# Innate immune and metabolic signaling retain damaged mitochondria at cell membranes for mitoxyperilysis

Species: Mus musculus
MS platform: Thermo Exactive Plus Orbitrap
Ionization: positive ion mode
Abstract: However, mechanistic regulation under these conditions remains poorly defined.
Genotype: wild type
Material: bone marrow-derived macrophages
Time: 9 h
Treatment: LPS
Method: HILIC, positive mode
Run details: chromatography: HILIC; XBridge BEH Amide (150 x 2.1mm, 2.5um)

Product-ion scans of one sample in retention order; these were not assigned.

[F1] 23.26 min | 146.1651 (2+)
58.0654  6, 72.0808  100
75.0917  8, 84.0808  3
112.1121  26, 129.1386  20
146.1652  19

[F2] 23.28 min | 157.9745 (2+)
57.9350  7, 72.0808  1
75.9453  4, 93.9559  6
98.9611  3, 98.9753  6
116.9719  100, 126.9675  1
131.9954  9, 134.9586  10
134.9963  2, 152.9691  37
157.9745  1, 170.9797  5
175.9851  5

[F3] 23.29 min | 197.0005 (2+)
70.9579  17, 72.9371  3
88.9684  6, 90.9477  2
95.0854  2, 96.9609  1
109.1011  2, 111.9844  87
113.0822  3, 113.9637  4
114.9477  3, 129.9950  22
131.9614  1, 132.9583  79
137.0822  2, 137.0961  2
149.9720  1, 150.9689  100
155.0926  5, 155.9742  92
168.9794  3, 173.9848  84
179.0925  2

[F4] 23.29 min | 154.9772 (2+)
54.9378  1, 55.0546  2
67.0544  10, 69.9611  11
71.9403  2, 81.0699  3
87.9715  1, 95.0492  1
95.0856  1, 109.0648  2
109.1012  6, 110.9875  2
113.9507  4, 113.9638  2
131.9614  82, 148.9735  1
149.9720  100, 154.9773  3
167.9825  7, 172.9879  3

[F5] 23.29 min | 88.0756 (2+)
53.0389  1, 56.0497  1
60.0446  3, 70.0652  33
71.0492  2, 71.0685  1
72.9981  3, 88.0757  100

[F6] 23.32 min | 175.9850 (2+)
57.9351  4, 60.0558  5
70.0652  3, 71.0685  6
75.9452  3, 93.9560  3
98.9613  3, 98.9753  3
113.9849  2, 116.0707  3
116.9719  100, 117.0739  5
126.9673  1, 131.1010  2
131.9954  33, 133.9747  36
134.9587  11, 134.9825  4
151.9852  18, 152.9692  40
157.9745  14, 159.0959  2
170.9796  5, 175.9852  41
193.9957  3

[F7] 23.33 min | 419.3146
57.0702  49, 71.0856  100
85.1012  52, 149.0233  98

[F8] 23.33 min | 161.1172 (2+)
50.3418  4, 55.8681  3
57.0702  18, 57.4111  4
59.9305  7, 60.9307  4
66.6671  4, 72.0808  43
77.9408  4, 84.0808  22
87.0441  100, 91.0542  4
96.9863  4, 105.0700  5
118.9674  64, 119.0189  10
119.0856  22, 119.9674  92
119.9710  28, 129.7523  6
133.0648  39, 133.1013  19
136.9541  6, 144.1021  8
153.1633  5, 154.9646  19
155.9652  28, 173.9754  7

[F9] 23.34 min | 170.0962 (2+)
59.0606  1, 70.0652  2
72.0808  1, 92.0495  8
93.0573  8, 109.0761  1
111.0917  11, 124.0870  4
145.9666  2, 163.9772  2
170.0964  100

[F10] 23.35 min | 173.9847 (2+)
55.9347  1, 70.9579  18
72.9371  7, 88.9684  6
90.9476  8, 111.9844  50
113.9635  3, 114.9475  4
129.9950  25, 131.9743  100
132.9583  94, 148.0054  3
149.9612  3, 149.9849  44
150.9689  97, 155.9742  46
168.9795  2, 173.9849  40
191.9955  7

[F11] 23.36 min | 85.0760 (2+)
54.3051  1, 56.2994  1
56.4518  1, 57.0531  2
57.1074  1, 58.0654  15
59.7524  1, 62.1224  1
66.8718  1, 67.0544  10
67.2344  1, 67.2780  1
68.0495  18, 69.0262  1
69.3876  1, 80.7646  1
81.1515  1, 85.0760  100
87.1854  1, 87.5035  1
88.2214  1, 90.4666  1
91.0444  1, 94.5858  1
99.9370  1, 104.6683  1

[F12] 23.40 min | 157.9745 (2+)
57.9351  7, 72.0808  1
75.9453  4, 93.9559  6
98.9612  3, 98.9753  6
116.9719  100, 126.9676  1
131.9954  9, 134.9586  10
134.9964  2, 152.9692  40
157.9745  1, 170.9797  6
175.9851  5

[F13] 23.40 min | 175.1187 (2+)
60.0559  74, 70.0652  100
72.0808  6, 87.0263  2
88.0216  12, 112.0869  8
112.9847  2, 112.9878  2
114.1026  2, 115.0866  3
116.0706  79, 116.9718  2
119.0855  2, 130.0322  11
130.0976  27, 131.9743  3
132.9584  4, 132.9741  2
132.9779  2, 132.9907  2
133.9617  3, 149.9848  3
150.9689  6, 151.9695  3
151.9719  2, 151.9852  3
156.9782  1, 157.1083  3
158.0925  21, 175.1190  85

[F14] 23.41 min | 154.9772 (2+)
54.9377  1, 55.0545  1
67.0543  9, 69.9610  12
71.9402  2, 81.0699  2
83.0854  1, 85.0648  1
95.0855  1, 109.0649  1
109.1012  6, 110.9875  2
113.9507  5, 113.9636  2
131.9613  88, 149.9719  100
154.9772  3, 167.9825  5
172.9879  3

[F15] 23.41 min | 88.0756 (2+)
53.0389  1, 56.0498  1
60.0446  3, 70.0652  35
71.0492  3, 71.0685  1
72.9981  4, 88.0757  100

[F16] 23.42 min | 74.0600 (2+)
56.0498  17, 57.0338  13
74.0600  100

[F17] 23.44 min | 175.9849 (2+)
57.9351  5, 60.0559  5
70.0652  4, 71.0685  3
75.9452  4, 93.9559  4
98.9612  4, 98.9754  5
113.9848  2, 116.0707  1
116.9719  100, 117.0739  4
129.9797  1, 131.1010  1
131.9954  29, 133.9746  41
134.9586  12, 134.9824  4
134.9965  2, 151.9852  21
152.9692  45, 157.9746  13
170.9798  5, 175.9852  45
193.9958  5

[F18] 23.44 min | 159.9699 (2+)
59.9305  7, 72.0808  1
77.9407  5, 95.9513  7
100.9567  3, 116.9720  1
118.9673  100, 128.9628  1
133.9908  8, 136.9541  9
154.9646  37, 172.9753  6
177.9805  3

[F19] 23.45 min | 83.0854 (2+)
53.0026  4, 53.0389  3
55.0546  100, 56.0498  5
83.0855  7, 91.6236  2

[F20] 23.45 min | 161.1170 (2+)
53.3494  4, 55.7932  4
57.0701  11, 59.0492  5
59.7818  3, 59.8552  5
59.9304  5, 72.0808  39
84.0805  6, 86.2885  4
87.0441  100, 90.4087  4
91.6229  7, 91.7104  4
95.9511  6, 96.9517  10
105.0698  11, 115.3865  4
115.5465  5, 117.0699  4
118.9674  63, 119.0190  10
119.0855  28, 119.9672  79
119.9716  38, 120.0652  5
120.3249  4, 125.0164  4
129.1158  5, 133.0648  54
133.1012  10, 144.1020  9
154.9646  32, 155.9651  31

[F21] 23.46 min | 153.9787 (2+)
53.9394  1, 68.9626  29
70.9418  6, 86.9731  12
88.9523  4, 109.9891  38
111.0917  2, 111.9682  1
112.9524  3, 127.9995  10
130.9629  82, 137.1075  3
148.9735  100, 153.9789  9
166.9839  4, 171.9895  8

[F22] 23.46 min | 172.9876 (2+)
57.0701  1, 59.0493  3
67.0543  1, 69.9610  7
71.0492  1, 72.0808  1
72.9371  5, 90.9033  3
90.9477  19, 95.0855  6
98.9841  2, 108.9583  4
110.9874  2, 113.9503  4
113.9638  2, 128.9981  3
130.9774  19, 131.9297  4
131.9613  86, 145.1012  1
148.9879  10, 149.9406  7
149.9719  100, 154.9772  22
167.9715  7, 167.9823  7
172.9879  24, 190.9982  6

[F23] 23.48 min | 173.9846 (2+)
70.9579  17, 72.9371  10
88.9684  5, 90.9477  9
111.9844  45, 113.9636  3
114.9474  3, 129.9950  20
131.9742  89, 132.0811  1
132.9582  100, 149.9611  4
149.9848  35, 150.9688  87
155.9742  44, 168.9793  2
173.9848  36, 191.9952  6

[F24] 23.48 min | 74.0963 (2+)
56.0498  3, 57.0338  4
74.0964  100

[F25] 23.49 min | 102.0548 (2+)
55.0545  3, 56.0498  100
57.0701  17, 58.0654  3
58.0735  23, 59.0606  3
60.0446  23, 60.0810  23
67.0544  1, 72.0807  1
74.0236  5, 74.0600  11
74.0963  4, 84.0444  37
84.0808  3, 85.0284  3
85.0648  4, 91.6214  1
102.0549  28

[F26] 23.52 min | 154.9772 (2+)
54.9378  1, 55.0546  1
67.0544  8, 69.9610  11
71.9402  3, 81.0699  2
83.0856  1, 95.0855  1
109.0648  1, 109.1012  5
110.9875  2, 113.9506  3
113.9636  1, 131.9614  76
137.0963  1, 149.9720  100
154.9772  4, 167.9825  7
172.9879  3

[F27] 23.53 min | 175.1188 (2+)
60.0559  77, 70.0652  100
72.0808  7, 86.0059  1
87.0263  2, 88.0215  14
92.9718  2, 112.0869  9
112.9845  2, 112.9878  3
114.1026  2, 115.0865  3
116.0706  74, 116.9718  2
119.0856  2, 130.0322  13
130.0975  29, 131.9743  4
132.9583  7, 132.9744  2
132.9783  1, 132.9905  2
133.1014  1, 133.9581  3
133.9618  4, 133.9746  2
149.9846  2, 150.9688  8
151.9406  3, 151.9697  4
151.9718  4, 151.9850  5
156.9779  5, 157.1084  3
158.0924  26, 175.1189  89

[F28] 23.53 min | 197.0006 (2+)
70.9579  14, 72.9372  4
81.0698  2, 88.9684  5
90.9477  2, 95.0855  3
96.9608  1, 109.1013  2
111.9844  70, 113.0821  2
113.9635  4, 114.9478  3
129.9950  26, 132.9582  66
133.1011  1, 137.0962  3
150.9688  100, 155.9742  87
168.9794  3, 173.9848  76

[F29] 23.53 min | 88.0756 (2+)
53.0390  1, 56.0498  1
60.0447  4, 70.0652  38
71.0492  3, 71.0685  2
72.9981  4, 88.0757  100

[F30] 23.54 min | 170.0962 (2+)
70.0651  1, 92.0494  8
93.0572  8, 111.0917  6
124.0868  2, 170.0963  100
